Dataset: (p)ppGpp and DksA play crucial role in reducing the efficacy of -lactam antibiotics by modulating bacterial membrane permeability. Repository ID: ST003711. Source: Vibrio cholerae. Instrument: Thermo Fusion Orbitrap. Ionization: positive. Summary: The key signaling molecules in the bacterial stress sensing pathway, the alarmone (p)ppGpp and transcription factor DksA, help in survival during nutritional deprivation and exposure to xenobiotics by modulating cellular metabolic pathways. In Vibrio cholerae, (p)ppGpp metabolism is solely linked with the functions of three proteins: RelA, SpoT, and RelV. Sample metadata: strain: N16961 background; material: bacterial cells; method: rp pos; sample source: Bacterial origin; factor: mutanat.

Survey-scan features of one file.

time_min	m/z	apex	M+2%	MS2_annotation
0.37	165.0910	4.0e4	-
0.52	285.1911	1.2e5	-
0.52	132.1496	1.2e5	-
0.52	301.1687	1.0e5	-
0.54	84.9599	6.1e5	-
0.54	119.0191	5.9e5	17
0.54	102.9705	5.0e5	-
0.54	105.0035	5.0e5	16
0.54	72.0810	4.0e5	-
0.54	89.1075	3.7e5	-	C4H12N2 [M+H]+
0.54	86.9929	3.2e5	-
0.54	148.9758	2.6e5	-
0.54	116.9861	2.5e5	-
0.54	101.0085	2.0e5	-
0.54	132.9983	1.9e5	-
0.54	133.0347	1.6e5	-
0.54	130.9653	1.3e5	-
0.54	147.0139	1.2e5	-
0.54	134.9967	1.1e5	-
0.54	151.0088	5.8e4	-
0.54	162.9914	5.5e4	-
0.54	125.9864	4.3e4	-
0.54	137.0296	4.3e4	-
0.57	147.1129	1.5e5	-
0.60	239.1983	1.3e6	-
0.60	297.2401	3.5e5	-
0.60	467.1021	2.5e5	21
0.60	283.2244	1.8e5	-
0.60	393.0833	1.4e5	-
0.60	155.0679	1.4e5	-
0.60	136.0734	1.2e5	-
0.60	309.2037	1.0e5	-
0.60	161.0937	7.2e4	-
0.60	141.0887	7.0e4	-
0.60	255.1567	6.7e4	-
0.60	175.1094	4.0e4	-
0.60	301.1411	3.8e4	-
0.63	216.9228	1.7e6	-
0.63	255.1721	8.1e4	-
0.63	313.2140	6.0e4	-
0.66	80.9480	9.4e5	-
0.66	142.9481	8.5e4	-
0.69	203.0526	6.3e4	-
0.69	283.0190	5.2e4	-
0.69	150.1125	3.7e4	-
0.72	148.0605	4.2e6	-	C5H9NO4 [M+H]+
0.72	170.0425	5.8e5	-
0.72	130.0500	4.9e5	-
0.72	98.9843	2.5e5	-
0.72	176.1030	2.2e5	-	Citrulline, C6H13N3O3 [M+H]+
0.72	102.0551	9.9e4	-
0.72	84.0445	8.2e4	-
0.72	198.0849	6.3e4	-
0.75	112.0507	5.2e5	-
0.78	175.0713	2.3e5	-
0.78	608.0889	1.9e5	-
0.78	117.1023	1.2e5	-
0.78	490.1767	9.9e4	-
0.78	391.1823	8.9e4	-
0.78	100.0758	5.0e4	-
0.81	560.0791	1.0e6	4	C15H24N5O14P2+
0.81	324.0592	5.9e5	-
0.81	116.0708	4.7e5	-
0.81	235.0925	4.0e5	-
0.81	162.0761	2.7e5	-	C6H12NO4+
0.81	427.0952	1.7e5	-
0.81	428.0368	1.6e5	-
0.81	315.5879	1.6e5	-
0.81	360.1501	1.5e5	-
0.81	325.1129	1.3e5	-
0.81	203.1026	1.2e5	-	C8H15N2O4+
0.81	666.1753	1.2e5	-
0.81	667.2292	8.9e4	-
0.81	829.2819	8.7e4	-
0.81	189.1234	6.7e4	-
0.81	620.1002	5.9e4	-
0.81	649.2186	5.8e4	-
0.81	283.1054	5.1e4	-
0.81	469.0707	4.9e4	-
0.81	487.1659	4.8e4	-
0.81	161.0922	4.3e4	-
0.81	689.2111	4.1e4	-
0.81	689.1216	3.9e4	-
0.81	377.1303	3.9e4	-
0.81	344.5907	3.8e4	-
0.81	236.1493	3.8e4	-
0.84	131.1180	1.4e6	-	C6H14N2O [M+H]+
0.84	365.1056	8.7e5	2
0.84	247.1289	2.2e5	-
0.84	381.0794	9.2e4	-
0.84	249.1081	8.9e4	-
0.84	582.0610	7.7e4	-	C15H23N5NaO14P2+
0.84	306.1296	5.7e4	-
0.84	347.0252	4.8e4	-
0.84	336.1401	3.6e4	-
0.93	157.0108	9.5e4	-
0.99	189.0734	6.0e4	-
1.05	79.0214	4.2e6	5
1.05	101.0034	5.3e5	5
1.05	157.0352	3.1e5	10	C4H13O2S2+
1.05	462.2196	8.2e4	-
1.05	231.6134	7.9e4	-
1.05	179.0171	7.5e4	-
1.05	277.1031	7.2e4	-	C10H17N2O7+
1.05	240.9876	5.1e4	-
1.08	79.0221	1.9e5	-
1.08	247.1289	1.8e5	-
1.08	162.9737	4.7e4	-
1.11	118.0864	4.4e5	-
1.11	484.1168	6.0e4	-
1.14	72.0810	9.5e4	-
1.14	242.5620	4.4e4	-
1.14	136.0618	3.6e4	-
1.17	152.0569	6.6e5	-
1.17	349.0544	1.6e5	-
1.17	325.0881	1.1e5	-
1.17	303.1062	6.1e4	-
1.17	695.1336	3.6e4	-
1.20	364.0653	4.5e5	-
1.20	174.0387	1.4e5	-
1.20	396.1128	4.1e4	-
1.22	113.0347	1.1e5	-
1.25	348.0707	1.6e6	1	C10H15N5O7P+
1.25	245.0632	1.2e5	-
1.25	249.1081	1.1e5	-
1.25	370.0524	7.1e4	-
1.25	231.0975	5.3e4	-
1.31	308.0911	7.3e4	-
1.34	139.0503	9.2e4	-	C6H7N2O2+
1.37	124.0394	2.5e6	-	C6H6NO2+
1.37	150.0584	2.4e5	-	Methionine, C5H11NO2S [M+H]+
1.49	123.0554	2.2e6	-	Nicotinamide, C6H6N2O [M+H]+
1.55	165.0910	3.9e4	-
1.61	215.0162	1.5e5	-
1.61	245.0632	5.7e4	-
1.61	210.0608	4.4e4	-
1.61	275.1350	3.6e4	-
1.64	153.1275	4.4e5	-
1.64	216.1707	1.2e5	-	C10H22N3O2+
1.70	137.0460	6.0e5	-
1.70	159.0278	1.5e5	-
1.70	295.0663	1.2e5	-
1.70	273.0843	3.9e4	-
1.76	165.0910	3.8e4	-
1.82	130.0499	7.6e4	-
1.90	81.0700	1.6e5	-
1.90	245.1132	5.5e4	-
2.02	248.0319	1.8e5	-	Pyridoxal 5'-phosphate, C8H10NO6P [M+H]+
2.02	165.0910	4.1e4	-
2.05	332.0755	9.7e4	-
2.11	217.1183	3.9e4	-
2.17	101.0235	1.1e5	-	C4H5O3+
2.17	275.0075	1.0e5	-
2.17	202.1802	7.0e4	-	4-Hydroxy-1-(2-hydroxyethyl)-2,2,6,6-tetramethylpiperidine, C11H23NO2 [M+H]+
2.17	141.0159	6.6e4	-
2.17	393.0342	6.2e4	-
2.20	202.9863	4.2e4	-
2.20	165.0910	4.0e4	-
2.23	206.0482	4.5e4	-	C7H12NO4S+
2.32	102.9704	7.7e4	-
2.32	165.0910	4.0e4	-
2.38	372.1000	2.3e5	-
2.41	371.1015	1.1e6	-
2.58	445.1203	8.8e5	-
2.58	182.0812	3.6e5	-	C9H12NO3+
2.58	165.0546	3.7e4	-
2.61	447.1166	1.8e5	-
2.61	89.0599	6.6e4	-	C4H9O2+
2.61	165.0910	3.8e4	-
2.64	132.1021	4.5e5	-
2.64	86.0966	9.7e4	-
2.67	148.9758	3.9e4	-
2.73	223.0637	2.0e5	-
2.73	165.0910	4.4e4	-
2.82	462.1467	4.5e4	-
2.85	221.1537	4.8e5	-	C14H21O2+
2.91	132.1021	8.3e5	-
2.91	86.0966	1.6e5	-
2.97	259.0925	8.9e4	-	C10H15N2O6+
3.03	148.9758	3.7e4	-
3.11	307.0834	4.0e5	-
3.11	613.1594	9.9e4	10
3.11	121.0860	3.7e4	-
3.14	165.0910	3.9e4	-
3.26	446.1191	2.4e5	-
3.32	148.9758	3.7e4	-
3.41	234.2428	4.8e4	-	C13H32NO2+
3.47	284.0990	6.3e4	-	C10H14N5O5+
3.47	152.0567	5.6e4	-
3.53	165.0910	3.7e4	-
3.70	99.0806	5.9e4	-	C6H11O+
3.73	169.0472	8.7e4	-
3.73	101.0598	4.3e4	-
3.76	268.1042	9.4e5	-
3.76	129.0547	4.0e4	-
3.79	261.1445	6.0e4	-
3.88	194.1176	1.1e5	-
3.91	284.0992	2.3e6	-	C10H14N5O5+
3.91	269.0882	4.9e5	-
3.91	137.0459	4.6e5	-
